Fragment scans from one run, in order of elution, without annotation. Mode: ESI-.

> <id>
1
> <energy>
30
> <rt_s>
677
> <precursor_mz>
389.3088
m/z (Th),INTENSITY
57.034,8.3
59.014,100.0
69.062,5.2
87.009,6.8

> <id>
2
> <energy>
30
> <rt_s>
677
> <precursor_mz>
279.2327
m/z (Th),INTENSITY
59.014,8.4
76.108,8.1
115.875,8.6
197.023,8.9
279.232,100.0

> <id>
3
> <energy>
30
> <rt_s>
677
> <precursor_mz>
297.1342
m/z (Th),INTENSITY
117.068,100.0

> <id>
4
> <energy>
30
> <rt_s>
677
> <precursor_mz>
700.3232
m/z (Th),INTENSITY
81.125,18.9
255.233,22.4
265.216,100.0

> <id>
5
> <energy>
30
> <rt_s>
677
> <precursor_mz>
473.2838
m/z (Th),INTENSITY
59.014,29.3
87.009,18.3
99.046,7.9
473.282,100.0

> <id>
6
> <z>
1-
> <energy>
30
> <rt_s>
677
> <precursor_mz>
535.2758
m/z (Th),INTENSITY
57.035,93.3
59.014,100.0
84.276,66.4
149.285,76.9
263.886,68.1
265.670,80.7

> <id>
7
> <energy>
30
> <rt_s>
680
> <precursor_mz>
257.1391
m/z (Th),INTENSITY
59.014,59.7
73.030,30.3
87.009,44.4
153.092,61.7
155.070,36.8
239.093,38.6
257.141,100.0

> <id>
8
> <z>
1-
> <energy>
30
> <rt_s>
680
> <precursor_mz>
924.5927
m/z (Th),INTENSITY
141.017,100.0
279.234,5.5
392.375,2.7
616.654,3.0

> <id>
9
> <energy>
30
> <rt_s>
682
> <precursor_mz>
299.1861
m/z (Th),INTENSITY
59.014,63.4
87.009,37.6
99.046,27.6
126.157,24.1
217.003,47.1
299.189,100.0

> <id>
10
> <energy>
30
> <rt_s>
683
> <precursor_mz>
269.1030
m/z (Th),INTENSITY
269.142,11.0
269.177,28.2
269.213,79.4
269.250,100.0

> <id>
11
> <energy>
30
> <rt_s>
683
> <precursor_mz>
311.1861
m/z (Th),INTENSITY
162.971,100.0

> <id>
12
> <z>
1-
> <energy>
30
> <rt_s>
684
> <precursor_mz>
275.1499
m/z (Th),INTENSITY
59.014,91.1
98.075,33.6
275.152,100.0

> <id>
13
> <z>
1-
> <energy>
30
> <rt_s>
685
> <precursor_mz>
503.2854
m/z (Th),INTENSITY
58.082,42.7
59.014,100.0
87.009,62.8
88.861,44.2
110.146,42.9
337.865,46.8
455.465,42.0

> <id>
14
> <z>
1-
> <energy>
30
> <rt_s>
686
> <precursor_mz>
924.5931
m/z (Th),INTENSITY
141.017,100.0
279.233,8.9
339.346,3.6
384.915,3.9
559.818,4.6

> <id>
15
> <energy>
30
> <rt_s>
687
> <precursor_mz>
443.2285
m/z (Th),INTENSITY
59.014,100.0
60.822,30.8
76.273,27.3
89.465,30.2
276.662,37.2
414.159,34.1

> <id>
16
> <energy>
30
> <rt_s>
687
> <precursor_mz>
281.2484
m/z (Th),INTENSITY
237.186,0.6
281.248,100.0

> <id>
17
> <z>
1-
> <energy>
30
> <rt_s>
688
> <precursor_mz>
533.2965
m/z (Th),INTENSITY
60.952,87.6
74.073,77.9
108.899,100.0
242.191,88.7
328.820,91.8

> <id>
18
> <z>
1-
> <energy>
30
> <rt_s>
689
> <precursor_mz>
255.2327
m/z (Th),INTENSITY
87.009,0.6
255.233,100.0

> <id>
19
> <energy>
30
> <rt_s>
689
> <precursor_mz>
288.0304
m/z (Th),INTENSITY
59.014,100.0
73.030,2.1
185.963,5.0
203.973,8.8
227.973,14.6
228.981,3.9
244.253,2.1

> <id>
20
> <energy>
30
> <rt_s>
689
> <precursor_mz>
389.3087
m/z (Th),INTENSITY
52.862,6.1
59.014,100.0
83.323,5.8
87.009,14.5
274.015,6.2

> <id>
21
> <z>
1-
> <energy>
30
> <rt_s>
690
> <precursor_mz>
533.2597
m/z (Th),INTENSITY
89.941,81.2
305.779,85.7
371.765,100.0
419.927,95.8

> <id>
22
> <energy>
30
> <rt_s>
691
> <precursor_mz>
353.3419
m/z (Th),INTENSITY
349.466,100.0

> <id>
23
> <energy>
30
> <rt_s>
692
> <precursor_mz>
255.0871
m/z (Th),INTENSITY
255.123,1.3
255.162,1.1
255.197,11.5
255.232,100.0
255.260,1.5

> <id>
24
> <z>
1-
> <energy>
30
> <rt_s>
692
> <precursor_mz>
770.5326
m/z (Th),INTENSITY
267.233,100.0
279.234,31.0
280.238,11.6
283.263,7.9
295.263,40.5
719.807,8.5
770.537,34.5

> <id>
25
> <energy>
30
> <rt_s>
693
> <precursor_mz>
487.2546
m/z (Th),INTENSITY
59.014,100.0
149.911,32.6
183.156,35.0
223.064,28.3

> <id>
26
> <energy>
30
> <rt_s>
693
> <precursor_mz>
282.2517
m/z (Th),INTENSITY
54.294,7.2
116.500,7.5
130.549,6.6
142.413,8.4
143.198,6.4
282.252,100.0

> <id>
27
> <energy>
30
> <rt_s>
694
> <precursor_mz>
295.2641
m/z (Th),INTENSITY
83.051,15.4
92.059,12.7
295.265,100.0

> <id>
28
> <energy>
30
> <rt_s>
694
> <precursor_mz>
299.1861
m/z (Th),INTENSITY
59.014,87.4
77.933,28.2
87.008,34.6
99.045,26.5
217.004,68.8
222.871,26.3
299.189,100.0

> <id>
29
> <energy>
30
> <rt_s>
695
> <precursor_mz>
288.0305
m/z (Th),INTENSITY
59.014,100.0
185.964,5.2
203.973,9.4
227.973,13.6
228.982,5.3

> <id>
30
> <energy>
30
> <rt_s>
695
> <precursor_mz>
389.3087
m/z (Th),INTENSITY
50.278,4.7
59.014,100.0
59.812,4.6
66.566,5.3
80.500,6.0
87.009,8.8
185.569,4.6
207.668,4.6

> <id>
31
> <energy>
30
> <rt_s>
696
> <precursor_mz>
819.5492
m/z (Th),INTENSITY
267.233,78.9
267.266,7.2
268.236,100.0
268.270,5.8
269.239,51.2
270.244,9.6
303.233,6.0
493.319,4.3
592.536,4.0
744.545,12.5
745.556,29.3

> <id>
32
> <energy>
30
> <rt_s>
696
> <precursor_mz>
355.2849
m/z (Th),INTENSITY
56.957,37.5
59.014,100.0
257.876,38.1
276.722,31.3
355.288,87.1

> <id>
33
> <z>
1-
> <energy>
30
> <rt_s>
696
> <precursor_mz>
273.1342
m/z (Th),INTENSITY
59.014,88.5
87.009,43.3
169.087,22.9
213.077,87.1
273.136,100.0

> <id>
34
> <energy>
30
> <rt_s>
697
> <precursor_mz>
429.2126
m/z (Th),INTENSITY
51.034,24.2
59.014,100.0
208.082,20.3
213.106,27.3
367.849,27.6

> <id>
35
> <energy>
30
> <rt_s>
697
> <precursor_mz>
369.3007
m/z (Th),INTENSITY
59.014,67.7
105.883,47.3
120.945,58.6
219.801,40.6
369.305,100.0

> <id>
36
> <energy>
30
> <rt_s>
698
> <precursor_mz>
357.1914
m/z (Th),INTENSITY
59.014,93.9
87.009,100.0
118.857,42.9
138.913,39.6
158.946,44.6
357.188,85.6

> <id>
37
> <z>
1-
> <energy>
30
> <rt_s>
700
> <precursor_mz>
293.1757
m/z (Th),INTENSITY
50.290,44.1
52.184,46.6
62.448,53.0
88.542,49.3
193.161,100.0
234.922,48.3
293.174,80.8

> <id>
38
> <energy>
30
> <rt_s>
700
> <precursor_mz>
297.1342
m/z (Th),INTENSITY
71.973,65.5
297.136,100.0

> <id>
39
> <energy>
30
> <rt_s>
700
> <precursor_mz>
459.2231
m/z (Th),INTENSITY
59.014,100.0
70.915,31.1
404.784,31.2
459.226,65.1

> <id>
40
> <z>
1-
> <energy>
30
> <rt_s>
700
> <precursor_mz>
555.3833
m/z (Th),INTENSITY
61.988,5.6
218.654,4.2
547.474,4.4
555.385,100.0

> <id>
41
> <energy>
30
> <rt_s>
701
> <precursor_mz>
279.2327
m/z (Th),INTENSITY
50.690,9.9
59.014,8.4
73.802,8.5
94.679,7.6
107.173,8.8
151.412,7.6
174.792,7.8
274.651,9.5
279.234,100.0

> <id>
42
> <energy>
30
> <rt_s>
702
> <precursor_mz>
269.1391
m/z (Th),INTENSITY
72.993,100.0

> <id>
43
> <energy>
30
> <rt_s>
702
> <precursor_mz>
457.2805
m/z (Th),INTENSITY
59.014,100.0
87.009,70.2
195.793,43.3
276.971,51.3
339.799,49.9

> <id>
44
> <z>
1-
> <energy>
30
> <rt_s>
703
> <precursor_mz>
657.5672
m/z (Th),INTENSITY
78.299,80.5
100.784,79.7
122.975,87.1
137.470,89.7
137.764,82.6
203.630,100.0
256.604,97.8
398.542,93.0
444.902,88.0

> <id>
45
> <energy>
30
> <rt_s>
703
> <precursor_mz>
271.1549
m/z (Th),INTENSITY
213.149,100.0

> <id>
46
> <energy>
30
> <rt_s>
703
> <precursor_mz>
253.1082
m/z (Th),INTENSITY
80.562,22.8
97.460,17.5
191.498,22.0
209.155,100.0

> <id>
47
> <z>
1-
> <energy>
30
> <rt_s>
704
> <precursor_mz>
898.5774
m/z (Th),INTENSITY
102.616,11.3
141.017,100.0
171.747,9.2
521.879,9.7
675.584,10.4

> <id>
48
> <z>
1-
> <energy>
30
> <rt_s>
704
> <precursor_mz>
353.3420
m/z (Th),INTENSITY
79.031,6.0
189.927,6.8
353.345,100.0

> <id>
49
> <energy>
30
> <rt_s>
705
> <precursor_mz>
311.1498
m/z (Th),INTENSITY
118.948,49.9
223.208,100.0
267.198,78.1

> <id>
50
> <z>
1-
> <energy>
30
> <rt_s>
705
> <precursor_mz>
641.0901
m/z (Th),INTENSITY
87.440,46.6
91.116,43.7
94.997,100.0
97.578,52.2
131.729,48.2
223.311,46.7

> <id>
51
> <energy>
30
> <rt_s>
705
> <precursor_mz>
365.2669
m/z (Th),INTENSITY
59.014,26.3
174.057,20.4
181.814,20.8
283.265,100.0

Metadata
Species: Caenorhabditis elegans
MS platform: Thermo Orbitrap ID-X Tribrid
Study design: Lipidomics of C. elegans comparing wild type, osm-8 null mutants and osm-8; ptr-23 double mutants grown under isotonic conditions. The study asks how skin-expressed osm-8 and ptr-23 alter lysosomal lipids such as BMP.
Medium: NGM plates with OP50, 51 mM NaCl
Time: day 1 adult
Method: negative mode lipidomics, C18
Material: whole worms (day 1 adults)
Genotype: osm-8(dr170) mutant
Study: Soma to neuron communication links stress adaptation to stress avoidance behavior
